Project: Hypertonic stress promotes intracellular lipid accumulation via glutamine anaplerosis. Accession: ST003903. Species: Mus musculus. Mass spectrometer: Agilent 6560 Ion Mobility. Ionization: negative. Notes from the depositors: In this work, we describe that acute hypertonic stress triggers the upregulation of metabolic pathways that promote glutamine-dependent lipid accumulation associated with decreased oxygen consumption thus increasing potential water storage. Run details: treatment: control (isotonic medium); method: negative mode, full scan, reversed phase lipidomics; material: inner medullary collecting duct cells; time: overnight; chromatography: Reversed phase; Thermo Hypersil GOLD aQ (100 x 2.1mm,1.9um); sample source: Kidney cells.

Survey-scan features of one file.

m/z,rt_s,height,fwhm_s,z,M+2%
321.0080,324,8.4e3,112,-,-
319.0029,325,1.1e4,73,-,-
537.3272,325,9.6e3,9,-,-
297.0007,325,9.6e3,25,-,-
532.3437,326,7.9e3,16,-,-
713.3511,327,9.6e3,11,-,-
474.2861,328,2.3e4,9,1,-
415.0146,328,8.8e3,106,-,-
565.0221,328,7.7e3,6,-,-
516.3111,329,1.7e4,10,1,-
547.0244,332,8.2e3,81,-,-
594.3425,333,1.2e4,11,1,-
264.9911,333,8.7e3,95,-,-
543.3413,333,8.7e3,9,-,-
554.3446,336,2.4e4,8,-,-
917.6354,336,2.0e4,9,1,-
317.0028,336,7.9e3,27,-,-
491.3237,337,1.4e4,12,-,-
694.4294,338,1.0e4,15,1,-
563.3431,339,1.2e4,11,1,-
873.5735,339,9.0e3,7,-,-
490.3295,339,8.7e3,12,-,-
263.0031,339,8.4e3,34,-,-
600.3863,340,1.9e4,9,1,-
875.5874,340,9.4e3,8,-,-
943.6501,342,8.1e3,8,1,-
301.0050,343,8.9e3,16,-,-
945.6655,343,8.0e3,8,-,-
289.0074,344,8.3e3,133,-,-
466.2942,345,2.0e4,9,1,-
580.3615,346,1.3e4,13,1,-
445.0118,347,7.6e3,16,-,-
512.3336,348,1.1e4,9,-,-
517.3370,348,9.9e3,14,-,-
280.9996,348,8.7e3,5,-,-
463.0164,348,7.9e3,123,-,-
435.2876,349,1.1e4,10,-,-
254.9876,349,8.3e3,38,-,-
501.0205,349,8.1e3,86,-,-
363.0068,349,8.0e3,12,-,-
525.3029,352,1.5e4,19,-,-
242.9887,352,9.6e3,45,-,-
625.3358,352,9.2e3,20,-,-
301.0022,353,9.1e3,8,-,-
429.0132,353,7.9e3,22,-,-
623.4162,354,1.4e4,9,1,-
227.2015,354,1.4e4,9,-,-
449.3122,354,1.0e4,9,-,-
301.0067,354,9.6e3,29,-,-
262.9940,354,9.5e3,8,-,-
411.0128,354,8.6e3,120,-,-
304.9974,354,8.5e3,10,-,-
403.0118,354,8.1e3,43,-,-
541.0259,354,7.6e3,79,-,-
395.2207,355,9.1e3,7,-,-
385.0102,355,8.9e3,84,-,-
229.1960,355,8.8e3,7,-,-
379.0084,355,8.2e3,89,-,-
231.0046,355,8.2e3,17,-,-
492.3100,356,9.2e3,12,-,-
241.0050,356,8.2e3,17,-,-
617.0289,356,7.8e3,117,-,-
369.0027,357,9.6e3,101,-,-
387.0139,357,8.8e3,67,-,-
305.0086,357,8.7e3,9,-,-
618.3775,358,1.8e4,11,1,-
395.0112,358,8.9e3,155,-,-
325.0013,358,8.2e3,104,-,-
273.0093,358,8.2e3,67,-,-
375.0100,358,7.8e3,11,-,-
281.0016,359,1.2e4,51,-,-
451.0155,359,9.4e3,95,-,-
469.0199,359,9.4e3,67,-,-
363.0114,359,8.4e3,14,-,-
315.0067,360,8.0e3,50,-,-
276.9972,361,1.0e4,15,-,-
391.0071,361,9.8e3,69,-,-
537.3200,362,2.0e4,12,-,-
283.0055,362,9.6e3,31,-,-
994.9364,363,1.1e4,17,-,-
286.9963,363,9.7e3,13,-,-
317.0046,363,8.5e3,43,-,-
230.9875,363,8.5e3,31,-,-
467.0161,363,8.5e3,116,-,-
419.0140,364,9.0e3,72,-,-
371.0106,364,8.1e3,28,-,-
453.3944,365,1.1e4,26,-,-
475.3266,366,9.6e3,10,-,-
477.3429,366,9.2e3,8,-,-
343.0057,367,8.1e3,27,-,-
337.0073,367,8.0e3,5,-,-
369.0091,370,8.8e3,12,-,-
305.0046,370,8.4e3,6,-,-
647.0320,370,7.7e3,199,-,-
242.9927,371,8.5e3,6,-,-
565.0270,371,8.5e3,72,-,-
274.9986,371,8.3e3,63,-,-
724.4420,371,8.2e3,9,-,-
379.0125,372,7.9e3,10,-,-
431.0185,372,7.8e3,8,-,-
540.3652,373,1.4e4,10,1,-
299.0109,373,7.8e3,7,-,-
381.3375,374,1.6e4,11,-,-
585.3531,374,1.2e4,10,-,-
371.2193,374,1.1e4,12,-,-
336.9993,375,8.6e3,6,-,-
345.0086,375,8.4e3,71,-,-
325.0018,375,8.1e3,29,-,-
335.0067,375,8.0e3,10,-,-
541.0243,375,7.9e3,69,-,-
459.2277,375,7.7e3,56,-,-
636.3501,376,1.7e4,10,1,-
596.3578,376,8.4e3,4,-,-
457.3166,376,7.8e3,13,-,-
549.3630,377,1.3e4,9,-,-
263.0110,377,8.3e3,11,-,-
450.2988,378,1.2e4,10,1,-
365.0124,380,8.4e3,153,-,-
479.0204,380,8.2e3,105,-,-
1003.6720,381,1.9e4,8,1,-
323.2591,382,1.5e4,10,-,-
387.0150,382,8.8e3,12,-,-
279.2685,383,1.9e4,8,-,-
329.0052,384,8.7e3,157,-,-
534.3564,385,1.6e4,11,1,-
1029.6880,385,1.2e4,9,1,-
337.0082,385,8.4e3,26,-,-
173.0452,386,7.8e3,38,-,-
242.9922,387,8.4e3,14,-,-
301.0037,388,9.7e3,13,-,-
615.0299,388,7.8e3,41,-,-
285.0006,389,9.3e3,149,-,-
299.0047,389,8.2e3,18,-,-
429.2834,390,9.6e3,15,-,-
291.2331,391,2.2e4,8,-,-
411.3478,391,1.2e4,12,-,-
692.4501,391,1.2e4,9,1,-
369.0062,393,1.0e4,38,-,-
354.3015,394,1.2e4,8,-,-
387.0162,394,9.1e3,17,-,-
575.0287,394,8.4e3,118,-,-
349.2747,394,8.0e3,8,-,-
1044.9331,395,1.1e4,35,-,-
283.0048,395,8.9e3,6,-,-
263.0028,395,8.1e3,31,-,-
375.0031,397,8.7e3,11,-,-
411.0135,397,8.5e3,51,-,-
377.0085,398,7.8e3,27,-,-
299.0018,399,9.2e3,31,-,-
361.0094,399,8.9e3,176,-,-
296.9981,399,8.1e3,16,-,-
650.4033,400,8.1e3,8,-,-
369.0028,401,1.0e4,30,-,-
299.2591,401,9.7e3,10,-,-
367.0093,401,8.3e3,84,-,-
379.0094,403,8.6e3,52,-,-
303.0040,403,8.2e3,76,-,-
407.0066,403,7.7e3,14,-,-
445.3169,404,1.1e4,10,-,-
241.0078,404,1.0e4,55,-,-
285.0003,404,9.8e3,18,-,-
359.0032,405,1.0e4,148,-,-
305.0072,405,8.1e3,43,-,-
267.0004,406,7.8e3,36,-,-
620.3928,407,2.1e4,12,1,-
274.9988,407,9.3e3,46,-,-
419.0136,407,8.9e3,29,-,-
267.2326,408,1.1e4,9,-,-
449.0161,408,9.0e3,108,-,-
419.0155,408,8.9e3,35,-,-
254.9878,409,9.4e3,29,-,-
345.0073,409,8.4e3,47,-,-
222.9995,409,8.1e3,104,-,-
337.0000,410,8.3e3,10,-,-
325.0018,410,8.0e3,17,-,-
393.0104,410,7.9e3,33,-,-
567.0212,410,7.7e3,7,-,-
286.9996,414,1.1e4,49,-,-
329.0040,414,8.0e3,33,-,-
387.0121,415,8.6e3,9,-,-
437.3035,417,1.5e4,9,1,-
276.9968,419,1.0e4,35,-,-
315.0071,422,8.1e3,48,-,-
580.3979,424,9.4e3,10,-,-
325.0016,424,8.5e3,26,-,-
347.0081,426,8.0e3,58,-,-
399.0115,428,9.7e3,104,-,-
297.0013,428,8.0e3,6,-,-
299.0129,429,8.3e3,9,-,-
411.0114,429,8.2e3,19,-,-
286.9991,430,1.0e4,13,-,-
241.0056,430,1.0e4,15,-,-
317.0039,430,9.0e3,44,-,-
298.9939,430,8.6e3,9,-,-
230.9877,430,8.5e3,23,-,-
343.0069,430,8.2e3,70,-,-
255.0013,430,7.7e3,6,-,-
313.0783,431,9.6e3,7,-,-
353.0044,431,8.4e3,10,-,-
273.0082,431,7.8e3,31,-,-
